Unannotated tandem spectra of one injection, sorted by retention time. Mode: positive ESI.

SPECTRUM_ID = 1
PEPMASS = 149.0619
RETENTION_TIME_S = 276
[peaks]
77.040 15;
95.050 22;
105.036 100;
106.046 5;
149.061 10

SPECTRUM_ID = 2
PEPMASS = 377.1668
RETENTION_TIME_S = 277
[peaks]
105.036 16;
145.072 6;
160.994 6;
179.005 21;
191.062 9;
197.016 33;
197.086 22;
206.091 11;
209.073 12;
215.026 57;
258.105 100;
295.089 41;
296.092 6;
313.100 26

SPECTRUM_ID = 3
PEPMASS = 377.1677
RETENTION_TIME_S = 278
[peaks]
105.036 23;
145.071 10;
179.003 19;
191.062 7;
197.015 33;
197.086 19;
206.092 7;
209.073 16;
215.026 58;
258.105 100;
277.078 8;
295.091 46;
296.094 7;
313.100 27

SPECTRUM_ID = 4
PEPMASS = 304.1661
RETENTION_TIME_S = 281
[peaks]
105.036 27;
179.006 31;
197.015 66;
209.072 17;
211.067 13;
215.027 100;
231.092 32;
247.090 25;
251.098 13;
261.102 13;
269.113 41;
271.126 14;
287.122 71;
295.088 11

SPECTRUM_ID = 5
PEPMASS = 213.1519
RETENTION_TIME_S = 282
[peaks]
81.073 10;
82.071 6;
93.071 10;
95.051 6;
95.088 8;
105.036 100;
105.071 7;
106.038 13;
131.085 8;
149.062 40;
150.066 6

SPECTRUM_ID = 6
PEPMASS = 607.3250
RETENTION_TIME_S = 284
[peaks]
247.089 8;
261.112 11;
262.116 5;
269.108 4;
287.120 8;
351.194 6;
365.142 14;
366.145 21;
367.217 5;
369.200 57;
370.206 10;
387.211 100;
388.215 19;
607.327 5

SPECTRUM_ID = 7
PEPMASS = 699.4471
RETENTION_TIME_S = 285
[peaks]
247.090 3;
287.123 4;
351.188 5;
353.237 8;
367.182 5;
367.215 10;
369.102 5;
369.201 72;
370.204 14;
385.190 5;
387.212 100;
388.213 27;
389.215 4;
699.445 16

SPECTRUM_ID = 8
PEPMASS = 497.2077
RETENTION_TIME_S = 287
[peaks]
157.103 2;
175.113 1;
235.136 2;
257.117 2;
259.097 56;
260.101 6;
261.113 100;
262.118 11;
317.140 5;
377.162 7;
378.164 2;
437.183 10;
438.190 3;
497.209 9

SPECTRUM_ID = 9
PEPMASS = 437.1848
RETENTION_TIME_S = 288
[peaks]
125.096 4;
133.103 6;
175.115 11;
189.115 5;
227.131 4;
235.135 20;
245.142 6;
246.144 5;
317.141 5;
377.163 19;
435.169 100;
435.247 12;
435.273 13;
437.183 14

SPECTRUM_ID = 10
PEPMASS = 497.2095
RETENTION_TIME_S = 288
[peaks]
117.070 4;
133.105 3;
175.115 3;
259.098 52;
260.103 8;
261.113 100;
262.117 14;
317.143 9;
377.161 12;
437.183 15;
438.186 4;
495.227 2;
495.270 3;
497.205 17

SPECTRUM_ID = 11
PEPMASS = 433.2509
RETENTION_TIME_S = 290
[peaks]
97.104 14;
107.086 9;
125.099 70;
149.062 18;
153.095 10;
171.104 26;
175.114 11;
189.117 56;
227.132 82;
228.136 16;
235.136 12;
245.142 100;
246.146 10;
415.241 18

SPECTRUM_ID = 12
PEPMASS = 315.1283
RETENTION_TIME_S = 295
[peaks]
105.035 32;
106.038 1;
149.062 100;
150.066 10;
151.069 2;
197.015 1;
209.063 2;
215.025 1

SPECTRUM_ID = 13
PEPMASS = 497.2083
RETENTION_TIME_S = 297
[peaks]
133.100 4;
175.112 9;
235.136 6;
257.122 4;
259.093 4;
261.113 100;
262.117 11;
317.139 9;
334.103 6;
377.163 21;
437.186 30;
438.189 7;
495.293 4;
497.207 28

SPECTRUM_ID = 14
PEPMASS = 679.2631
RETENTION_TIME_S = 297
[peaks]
247.088 4;
285.104 2;
337.111 52;
338.115 11;
351.223 10;
352.223 3;
353.238 6;
365.142 100;
366.146 24;
367.156 4;
367.216 4;
385.199 3;
387.208 4;
471.196 7

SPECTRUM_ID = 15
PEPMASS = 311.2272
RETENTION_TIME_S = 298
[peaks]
93.072 6;
95.089 7;
105.016 6;
105.035 31;
107.089 5;
121.106 8;
149.063 100;
151.113 5;
155.113 5;
193.129 5;
209.061 6;
215.027 7;
235.088 12;
293.206 6

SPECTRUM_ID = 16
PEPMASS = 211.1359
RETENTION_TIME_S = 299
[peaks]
81.038 5;
95.052 14;
105.036 100;
106.039 6;
119.089 7;
123.082 6;
149.062 48;
150.064 7

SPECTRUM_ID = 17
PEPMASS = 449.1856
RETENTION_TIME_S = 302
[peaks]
135.082 3;
149.099 2;
171.107 2;
189.117 2;
215.028 7;
233.080 4;
241.153 5;
273.108 2;
333.101 21;
334.108 3;
447.218 3;
447.245 4;
447.287 4;
449.185 100

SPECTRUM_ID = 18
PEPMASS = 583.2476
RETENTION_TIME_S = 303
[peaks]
143.089 17;
201.131 28;
219.143 6;
283.135 9;
337.109 7;
343.156 10;
403.178 20;
404.183 7;
463.201 50;
464.208 11;
523.225 61;
524.225 27;
581.373 8;
583.246 100

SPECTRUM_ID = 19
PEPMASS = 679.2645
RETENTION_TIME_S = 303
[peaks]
285.107 4;
337.110 59;
338.113 13;
351.221 6;
353.199 2;
353.234 6;
365.142 100;
366.145 21;
367.123 3;
367.189 3;
369.203 3;
385.196 7;
387.214 5;
677.369 3

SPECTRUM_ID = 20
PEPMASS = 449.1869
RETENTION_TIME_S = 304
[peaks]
105.038 5;
125.099 4;
133.067 7;
134.073 3;
139.111 3;
149.061 5;
167.110 3;
189.116 4;
197.014 3;
259.157 4;
333.101 18;
334.108 4;
447.247 9;
449.186 100

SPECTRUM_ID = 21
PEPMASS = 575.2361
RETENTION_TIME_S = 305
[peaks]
143.088 3;
201.133 4;
233.082 2;
259.097 2;
261.115 51;
261.154 2;
262.119 9;
337.111 100;
338.114 17;
339.117 3;
365.144 22;
366.141 4;
573.273 2;
573.338 2

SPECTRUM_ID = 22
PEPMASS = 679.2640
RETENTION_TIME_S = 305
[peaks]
247.093 3;
285.103 2;
337.110 50;
338.113 11;
339.112 2;
351.223 4;
353.240 4;
365.143 100;
366.146 24;
367.119 3;
367.152 5;
367.187 5;
385.191 2;
387.209 5

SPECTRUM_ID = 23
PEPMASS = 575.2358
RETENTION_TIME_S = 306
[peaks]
117.070 1;
143.087 3;
201.131 5;
233.080 1;
259.096 1;
261.114 47;
262.116 7;
263.126 1;
337.111 100;
338.114 25;
339.117 5;
365.144 20;
366.147 4;
573.319 3

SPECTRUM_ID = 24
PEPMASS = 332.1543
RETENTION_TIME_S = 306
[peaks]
105.036 26;
109.105 1;
121.031 2;
149.062 100;
150.066 10;
165.056 2;
193.127 1;
197.016 2;
215.023 3

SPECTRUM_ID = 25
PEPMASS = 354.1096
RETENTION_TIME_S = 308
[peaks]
95.090 25;
105.035 54;
135.047 47;
149.066 42;
215.026 54;
352.224 37;
354.109 100

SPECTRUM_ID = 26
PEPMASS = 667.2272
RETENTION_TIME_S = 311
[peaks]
335.194 2;
337.111 53;
337.205 1;
338.116 11;
351.218 3;
353.107 100;
353.199 1;
353.237 3;
354.110 22;
355.111 3;
609.264 1;
622.039 2;
665.401 1

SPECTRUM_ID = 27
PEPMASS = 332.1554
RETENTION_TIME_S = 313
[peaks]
105.036 21;
106.040 2;
121.031 21;
122.034 2;
149.063 100;
150.065 8;
151.068 1;
165.058 22;
166.061 3;
195.105 2;
215.024 1

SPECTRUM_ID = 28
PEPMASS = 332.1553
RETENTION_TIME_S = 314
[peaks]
95.054 1;
105.036 24;
106.040 1;
121.031 22;
122.035 2;
149.062 100;
150.067 10;
165.057 38;
166.060 5;
215.028 1

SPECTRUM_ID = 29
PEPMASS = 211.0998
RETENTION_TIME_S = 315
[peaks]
95.053 20;
105.036 100;
149.062 42;
150.062 5

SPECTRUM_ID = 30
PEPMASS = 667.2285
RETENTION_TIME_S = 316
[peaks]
227.149 12;
287.173 5;
335.230 5;
337.112 99;
337.205 5;
338.113 21;
351.194 4;
353.106 100;
353.203 5;
354.111 21;
489.218 7;
549.245 10;
609.265 29;
610.266 8

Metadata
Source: Homo sapiens
Mass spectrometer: maXis
Preparation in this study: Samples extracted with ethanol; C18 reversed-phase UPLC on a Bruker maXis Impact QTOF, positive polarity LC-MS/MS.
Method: C18 RP-UPLC maXis Impact positive mode
Material: skin swab
Clinical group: healthy late preterm infant
